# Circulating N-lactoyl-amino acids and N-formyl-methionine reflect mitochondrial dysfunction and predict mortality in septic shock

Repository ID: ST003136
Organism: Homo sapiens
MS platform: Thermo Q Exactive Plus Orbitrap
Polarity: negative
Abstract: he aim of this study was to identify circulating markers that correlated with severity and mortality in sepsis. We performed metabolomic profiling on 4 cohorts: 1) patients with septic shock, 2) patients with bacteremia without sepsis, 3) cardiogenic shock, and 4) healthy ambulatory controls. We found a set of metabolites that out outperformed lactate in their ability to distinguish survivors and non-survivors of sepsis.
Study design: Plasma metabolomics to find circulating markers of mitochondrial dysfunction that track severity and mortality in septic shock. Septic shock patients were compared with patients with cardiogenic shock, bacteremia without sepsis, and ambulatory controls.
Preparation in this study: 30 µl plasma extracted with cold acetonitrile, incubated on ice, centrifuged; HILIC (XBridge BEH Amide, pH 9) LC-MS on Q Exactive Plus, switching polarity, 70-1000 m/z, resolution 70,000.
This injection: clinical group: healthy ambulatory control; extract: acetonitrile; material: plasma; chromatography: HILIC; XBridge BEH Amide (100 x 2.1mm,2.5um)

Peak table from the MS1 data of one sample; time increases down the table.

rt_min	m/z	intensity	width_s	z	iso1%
2.62	158.046	8.1e4	15	-	-
2.62	173.082	7.9e4	13	-	-
2.62	116.063	7.5e4	14	-	-
2.62	154.051	6.8e4	13	-	-
2.62	100.986	6.5e4	24	-	-
2.62	144.067	5.5e4	21	-	-
2.62	201.077	5.4e4	15	-	-
2.62	230.991	5.2e4	10	-	-
2.62	188.939	3.8e4	21	-	-
2.62	86.998	3.8e4	10	-	-
2.62	351.218	3.8e4	16	-	-
2.62	241.218	3.8e4	51	-	-
2.62	265.145	3.7e4	9	-	-
2.62	99.926	3.5e4	10	-	-
2.62	126.031	3.1e4	35	-	-
2.62	341.124	3.1e4	26	-	-
2.62	271.155	3.0e4	30	-	-
2.62	108.021	3.0e4	40	-	-
2.64	113.024	5.7e5	24	-	-
2.64	157.087	3.5e5	26	1	14
2.64	131.035	2.9e5	18	-	-
2.64	349.168	1.3e5	11	2	34
2.64	203.129	1.2e5	23	-	-
2.64	149.046	1.0e5	18	-	-
2.64	198.065	9.1e4	11	-	-
2.64	114.056	8.2e4	16	-	-
2.64	171.066	7.4e4	15	-	-
2.64	245.093	6.3e4	18	-	-
2.64	216.034	6.3e4	11	-	-
2.64	114.934	6.0e4	16	-	-
2.64	470.289	5.4e4	26	-	-
2.64	407.281	5.2e4	18	-	-
2.64	165.019	4.8e4	41	-	-
2.64	167.108	4.4e4	28	-	-
2.64	355.249	4.1e4	11	-	-
2.64	203.093	3.9e4	10	-	-
2.64	117.038	3.6e4	6	-	-
2.64	173.004	3.6e4	13	-	-
2.64	100.988	3.5e4	13	-	-
2.64	493.224	3.4e4	13	-	-
2.64	286.974	3.3e4	14	-	-
2.64	86.008	3.3e4	22	-	-
2.66	143.108	5.4e5	8	-	-
2.66	118.041	3.0e5	18	-	-
2.66	92.023	1.5e5	23	-	-
2.66	190.994	1.3e5	30	-	-
2.66	530.310	8.2e4	14	-	-
2.66	183.061	7.1e4	19	-	-
2.66	105.019	6.3e4	18	-	-
2.66	161.082	6.1e4	15	-	-
2.66	150.031	5.6e4	15	-	-
2.66	283.192	5.5e4	15	-	-
2.66	219.124	5.3e4	20	-	-
2.66	194.004	5.3e4	28	-	-
2.66	148.983	5.1e4	27	-	-
2.66	556.118	4.8e4	6	-	-
2.66	273.171	3.3e4	16	-	-
2.66	123.045	3.2e4	24	-	-
2.66	184.986	3.2e4	21	-	-
2.66	484.284	3.1e4	13	-	-
2.66	425.232	3.1e4	15	-	-
2.68	213.017	6.9e5	13	1	7
2.68	137.036	1.5e5	13	-	-
2.68	90.016	1.5e5	15	-	-
2.68	136.052	1.4e5	19	-	-
2.68	221.035	1.3e5	13	-	-
2.68	177.040	1.3e5	19	-	-
2.68	208.935	7.5e4	15	-	-
2.68	89.043	7.4e4	14	-	-
2.68	210.044	7.1e4	11	-	-
2.68	265.057	5.8e4	14	-	-
2.68	271.077	5.4e4	13	-	-
2.68	571.345	5.1e4	26	-	-
2.68	268.067	3.7e4	18	-	-
2.68	164.002	3.5e4	24	-	-
2.68	210.932	3.3e4	8	-	-
2.68	313.120	3.3e4	24	-	-
2.70	219.037	4.1e5	11	-	-
2.70	197.032	2.5e5	15	-	-
2.70	117.051	2.1e5	21	-	-
2.70	96.970	1.7e5	24	-	-
2.70	117.050	7.6e4	23	-	-
2.70	98.967	7.1e4	11	-	-
2.70	117.070	4.1e4	23	-	-
2.70	151.993	4.0e4	20	-	-
2.70	166.027	3.4e4	16	-	-
2.70	582.341	3.2e4	11	-	-
2.70	225.009	3.0e4	15	-	-
2.72	209.068	3.7e5	18	1	13
2.72	127.001	2.1e5	33	-	-
2.72	86.982	1.8e5	14	-	-
2.72	117.013	1.6e5	10	-	-
2.72	89.990	1.0e5	15	-	-
2.72	220.094	3.6e4	16	-	-
2.72	598.337	3.4e4	14	-	-
2.72	270.943	3.0e4	5	-	-
2.74	227.087	1.9e5	14	-	-
2.74	570.341	1.6e5	32	-	-
2.74	86.970	1.2e5	28	-	-
2.74	260.064	1.2e5	9	-	-
2.74	140.047	1.1e5	11	-	-
2.74	221.999	1.1e5	20	-	-
2.74	228.028	5.6e4	19	-	-
2.74	511.303	5.3e4	16	-	-
2.74	337.005	3.6e4	9	-	-
2.77	143.108	6.4e5	6	1	10
2.77	257.078	6.4e5	10	1	10
2.77	128.035	4.4e5	8	-	-
2.77	221.067	4.3e5	15	1	9
2.77	161.046	3.1e5	30	1	7
2.77	92.035	2.7e5	92	-	-
2.77	165.092	2.0e5	24	1	12
2.77	125.036	2.0e5	11	-	-
2.77	197.022	1.9e5	11	-	-
2.77	349.202	8.0e4	27	-	-
2.77	295.808	6.0e4	93	-	-
2.77	184.098	5.7e4	28	-	-
2.77	215.990	5.5e4	16	-	-
2.77	339.002	4.5e4	8	-	-
2.77	234.048	4.2e4	11	-	-
2.77	165.078	4.0e4	14	-	-
2.77	243.105	4.0e4	13	-	-
2.77	198.010	3.8e4	20	-	-
2.77	558.305	3.0e4	14	-	-
2.77	237.062	3.0e4	21	-	-
2.77	245.231	3.0e4	15	-	-
2.79	320.074	3.2e5	11	1	13
2.79	167.066	1.5e5	14	-	-
2.79	203.043	1.2e5	10	-	-
2.79	144.967	8.6e4	20	-	-
2.79	218.989	8.2e4	24	-	-
2.79	317.099	6.7e4	13	-	-
2.79	122.025	5.9e4	23	-	-
2.79	147.978	4.8e4	20	-	-
2.79	199.038	4.5e4	11	-	-
2.79	239.060	4.0e4	28	-	-
2.79	171.986	3.9e4	18	-	-
2.81	200.017	5.1e5	20	-	-
2.81	117.060	2.3e5	25	-	-
2.81	125.024	1.1e5	29	-	-
2.81	130.011	1.1e5	25	-	-
2.81	199.019	7.3e4	10	-	-
2.81	345.094	7.2e4	10	-	-
2.81	349.242	5.0e4	19	-	-
2.81	310.015	4.4e4	20	-	-
2.81	117.047	3.7e4	20	-	-
2.81	163.061	3.7e4	10	-	-
2.81	233.155	3.1e4	23	-	-
2.83	87.045	5.8e5	16	-	-
2.83	197.007	5.3e5	19	-	-
2.83	129.019	3.4e5	6	-	-
2.83	203.027	1.4e5	19	-	-
2.83	117.098	1.3e5	8	-	-
2.83	212.981	6.0e4	16	-	-
2.83	117.063	5.5e4	21	-	-
2.83	249.062	3.8e4	11	-	-
2.83	494.248	3.2e4	28	-	-
2.83	346.124	3.0e4	5	-	-
2.85	143.108	5.9e5	9	1	11
2.85	436.136	3.8e5	9	1	27
2.85	155.071	1.6e5	25	-	-
2.85	196.048	7.4e4	13	-	-
2.85	340.104	6.1e4	8	-	-
2.85	99.045	5.5e4	37	-	-
2.85	506.265	4.2e4	28	-	-
2.85	132.868	3.3e4	14	-	-
2.87	131.071	5.0e5	24	-	-
2.87	172.022	1.6e5	27	-	-
2.87	227.054	1.5e5	18	-	-
2.87	86.983	1.2e5	14	-	-
2.87	90.048	6.3e4	9	-	-
2.87	377.130	3.0e4	8	-	-
2.89	128.035	4.3e5	9	1	7
2.89	379.091	3.2e5	16	1	20
2.89	169.012	3.0e5	27	1	9
2.89	288.049	2.4e5	13	1	13
2.89	179.048	1.2e5	16	-	-
2.89	277.976	1.1e5	19	-	-
2.89	199.059	9.8e4	22	-	-
2.89	230.064	7.4e4	18	-	-
2.89	362.119	6.7e4	16	-	-
2.89	300.039	5.0e4	32	-	-
2.89	352.016	4.6e4	16	-	-
2.89	101.981	3.6e4	22	-	-
2.91	263.029	5.5e5	18	1	12
2.91	357.110	2.0e5	15	1	22
2.91	117.097	1.8e5	25	-	-
2.91	260.054	1.6e5	19	-	-
2.91	291.059	1.2e5	13	-	-
2.91	310.031	4.2e4	15	-	-
2.91	401.073	3.2e4	13	-	-
2.91	318.096	3.1e4	11	-	-
2.91	304.023	3.1e4	9	-	-
2.93	99.009	3.0e5	28	-	-
2.93	117.052	1.6e5	11	-	-
2.93	71.050	1.4e5	25	-	-
2.93	133.051	1.2e5	25	-	-
2.93	217.089	1.0e5	9	-	-
2.93	90.022	7.5e4	13	-	-
2.93	178.128	6.5e4	13	-	-
